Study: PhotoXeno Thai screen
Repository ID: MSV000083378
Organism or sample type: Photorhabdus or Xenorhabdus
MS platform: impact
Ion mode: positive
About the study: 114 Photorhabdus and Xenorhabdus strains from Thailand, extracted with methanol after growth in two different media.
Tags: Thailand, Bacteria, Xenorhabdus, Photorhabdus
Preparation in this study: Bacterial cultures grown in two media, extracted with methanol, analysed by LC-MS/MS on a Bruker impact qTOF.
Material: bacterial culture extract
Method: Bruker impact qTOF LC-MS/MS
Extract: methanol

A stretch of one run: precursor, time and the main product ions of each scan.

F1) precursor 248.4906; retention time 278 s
mass: 188.071,130.064,237.831,159.092,126.102,188.151,170.060,112.086,146.060,115.086,132.080,239.187,221.160,118.064,238.165,225.171,142.065,144.080
Rel. Int.: 10000,9233,6660,6553,4167,4043,3765,3469,3401,2915,2281,1406,1306,1276,1274,1178,1116,1085

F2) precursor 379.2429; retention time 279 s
mass: 379.246,286.206,286.707,188.070,159.092,126.102,230.165,205.097,112.086,349.722,256.213,284.208,239.187,287.209,370.732,301.235,115.086,253.166
Rel. Int.: 10000,2966,876,673,532,356,322,303,195,188,186,173,171,162,155,143,142,142

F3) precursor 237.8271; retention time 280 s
mass: 159.092,217.086,188.071,132.081,112.086,130.065,157.108,189.091,146.060,158.085,225.171,126.102,183.149,170.061,144.081,115.085,142.064,171.081
Rel. Int.: 10000,5020,4143,3894,3171,3137,3113,2742,2186,1642,1597,1495,1339,1244,1202,1171,1113,1063

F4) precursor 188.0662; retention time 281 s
mass: 146.060,144.113,118.065,170.060,144.080,131.048,188.070,105.033,130.086,143.073,126.102,115.053,142.064,163.087,154.097,119.068,172.109,117.069
Rel. Int.: 10000,7583,4980,4175,4048,3918,3408,2457,2335,1881,1799,1543,1398,1375,1311,1118,1037,932

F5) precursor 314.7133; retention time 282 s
mass: 114.091,142.086,213.160,188.176,185.165,196.133,115.094,143.089,301.260,150.129,171.149,214.163
Rel. Int.: 10000,7803,3506,1827,1664,792,719,659,641,635,438,410

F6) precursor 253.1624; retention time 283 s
mass: 188.071,130.065,159.092,237.831,126.102,188.151,170.060,112.086,146.060,221.160,115.086,238.165,132.080,253.166,239.187,189.074,205.097,225.171
Rel. Int.: 10000,9053,6738,6724,4172,4138,3630,3506,3455,2974,2957,2732,2157,1398,1287,1180,1111,1099

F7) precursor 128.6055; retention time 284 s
mass: 103.054,117.056,105.044,127.057,109.027,100.077,102.046,114.102,125.038
Rel. Int.: 10000,3984,2657,2421,2187,1875,1406,1250,1250

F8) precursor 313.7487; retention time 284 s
mass: 114.090,142.086,213.160,188.176,185.165,313.752,301.260,196.133,143.089,220.168,150.129,115.094,171.149,214.163,227.176
Rel. Int.: 10000,9766,4954,2893,2108,1274,1257,929,813,766,671,670,632,583,570

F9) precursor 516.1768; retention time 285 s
mass: 329.095,516.179,330.099,379.246,133.085,184.043,302.085,379.747
Rel. Int.: 10000,4255,1696,789,737,735,453,411

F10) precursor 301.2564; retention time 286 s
mass: 189.055,217.050,129.069,190.058,134.955,205.032,133.062,218.052,188.071,136.075,146.060,201.055,126.101,170.061,175.086,130.066,131.049,134.026
Rel. Int.: 10000,4902,1842,824,748,717,670,654,634,606,566,531,495,475,447,443,432,432

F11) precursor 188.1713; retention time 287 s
mass: 163.087,118.064,144.112,115.053,164.108,118.941,155.061,98.059,126.102,143.069,128.938,150.115,129.067,122.102,97.970,106.065,144.080,134.058
Rel. Int.: 10000,9614,4785,4231,3975,3547,3376,3247,2991,2778,2693,2393,2307,2264,2179,2179,2136,2094

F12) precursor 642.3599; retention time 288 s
mass: 611.855,633.850,612.355,634.349,642.363,634.849,612.855,603.342,613.355,635.351,640.486,255.171,603.840
Rel. Int.: 10000,9585,7617,7212,4170,3274,2820,1238,974,955,873,801,682

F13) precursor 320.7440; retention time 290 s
mass: 114.091,142.086,185.128,298.213,157.133,230.197,320.747,213.169,186.133,299.216,185.164,115.094,143.090,213.125,131.129
Rel. Int.: 10000,8408,6987,4626,2502,1541,1492,1234,945,793,571,568,495,464,405

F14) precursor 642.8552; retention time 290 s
mass: 634.345,612.350,633.849,611.855,634.846,612.852,642.857,635.345,613.350,255.170,613.851,603.838,635.842,640.486,625.828,535.596,568.319,598.351
Rel. Int.: 10000,7788,6670,6445,5732,4307,3845,2090,1887,975,873,842,675,632,534,480,444,429

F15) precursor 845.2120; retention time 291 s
mass: 348.071,136.061,349.073,540.035,137.063,410.025
Rel. Int.: 10000,7754,1204,693,512,464

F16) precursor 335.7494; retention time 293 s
mass: 114.091,142.086,213.161,185.165,326.245,230.198,115.094,143.089,327.249,131.129,100.075,214.164
Rel. Int.: 10000,7358,3613,2996,2744,1411,639,584,503,478,421,416

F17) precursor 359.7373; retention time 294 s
mass: 134.027,114.091,201.056,142.086,220.089,297.077,100.110,161.040,128.106,120.081,112.085,340.258,227.177,115.094,117.068,128.060,173.061,136.075
Rel. Int.: 10000,8350,4968,4509,3381,2881,2756,2715,2234,2025,1942,1942,1775,1754,1711,1711,1649,1523

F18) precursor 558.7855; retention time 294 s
mass: 558.787,555.433,556.334,485.253,334.764,556.437,211.146,485.755,310.213,120.079,183.149,213.160,326.244,335.265,133.086,443.251,555.353,343.281
Rel. Int.: 10000,5894,4329,3313,3257,3101,2252,1949,1899,1808,1470,1420,1267,1157,1121,1121,1030,914

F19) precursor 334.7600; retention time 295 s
mass: 114.090,142.086,213.161,326.245,185.165,230.198,334.763,327.248,143.089,115.094,214.164,131.129,100.075,186.168
Rel. Int.: 10000,8174,4512,3965,3821,1642,1243,767,654,614,541,502,467,419

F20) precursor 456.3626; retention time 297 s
mass: 456.365,142.086,334.762,114.091,343.282,185.164,335.263,326.246,213.164,230.197,344.283,335.764,143.089,131.128,120.081,139.049,115.093,327.250
Rel. Int.: 10000,9468,7778,7451,7373,2832,2769,2059,1996,1763,1598,1209,1005,801,772,739,660,660

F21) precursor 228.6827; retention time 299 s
mass: 181.097,114.102,131.048,189.137,125.071,105.032,151.120,120.080,186.114,225.156,134.094,136.098,187.006,117.068,124.967,173.104,152.127,144.112
Rel. Int.: 10000,9883,7412,7236,5825,5000,4412,4353,3940,3472,3118,3118,3118,2942,2883,2883,2764,2588

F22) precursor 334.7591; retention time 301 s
mass: 114.090,142.086,213.161,326.245,185.165,230.198,334.763,327.248,143.089,115.094,214.164,131.129,100.075,186.168
Rel. Int.: 10000,8525,5405,5024,4438,1857,1846,930,635,603,589,528,505,493

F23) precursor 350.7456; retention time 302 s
mass: 114.091,142.086,118.068,213.160,185.165,326.244,343.281,134.026,350.748,262.171,120.080,344.285,217.137,327.247,174.058,245.138,332.094,129.102
Rel. Int.: 10000,7930,4541,3840,3679,3081,3030,2448,1742,1095,1021,982,977,944,801,771,762,692

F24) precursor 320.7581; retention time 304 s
mass: 142.086,114.091,100.111,318.166,213.159,128.106,227.176,320.759,185.164,202.191,318.668,188.175,196.133,259.061,156.101,301.260,319.167,138.032
Rel. Int.: 10000,9771,5962,5015,3735,2788,2739,2369,2189,1879,1797,1638,1094,1017,923,852,696,659

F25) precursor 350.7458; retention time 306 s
mass: 118.068,343.282,114.091,142.086,217.137,350.749,213.162,245.132,344.285,230.198,326.247,185.165,119.071,218.141
Rel. Int.: 10000,5874,3696,3445,3394,1471,1202,1109,1032,977,762,635,581,446

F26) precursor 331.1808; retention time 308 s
mass: 326.245,185.165,142.086,213.161,114.091,100.111,230.198,331.183,290.186,171.149,327.248,122.096,227.177,246.196,327.760,312.230,214.163,199.146
Rel. Int.: 10000,8193,7920,6353,5693,5220,2148,1995,1840,1780,1559,1218,1074,1042,912,850,759,718

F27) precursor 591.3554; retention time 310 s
mass: 211.146,183.148,245.129,475.218,378.166,133.086,173.041,379.255,341.768,156.065,250.140,136.062,343.193,443.195,104.055,120.082,97.027,232.133
Rel. Int.: 10000,6875,5200,4292,3855,3345,3018,2944,2654,2510,2400,2146,2109,2073,2000,1927,1891,1891

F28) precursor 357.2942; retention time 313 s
mass: 100.111,114.091,134.027,128.106,142.086,118.068,245.143,213.160,156.102,99.043,185.165,128.062,262.170,115.094,101.115,173.042,104.052,343.281
Rel. Int.: 10000,8477,3945,3616,3416,2100,1147,1094,986,947,911,859,728,701,683,627,602,578

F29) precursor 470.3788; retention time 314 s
mass: 360.191,263.140,114.091,470.381,211.144,142.085,201.056,183.150,100.109,128.072,126.052,341.771,343.281,98.058,246.188,357.296,130.063,157.064
Rel. Int.: 10000,8472,6660,6079,5044,4634,3901,3813,3232,2693,2629,2371,2284,2134,2069,1918,1897,1875

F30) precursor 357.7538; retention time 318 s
mass: 118.068,100.111,343.281,114.091,142.086,201.055,357.758,231.153,128.106,133.085,227.175,144.077,344.285,230.197,185.164,340.260,156.101,213.162
Rel. Int.: 10000,5278,4121,4048,3743,3035,2175,1655,1285,1080,1043,1010,951,931,897,892,861,839
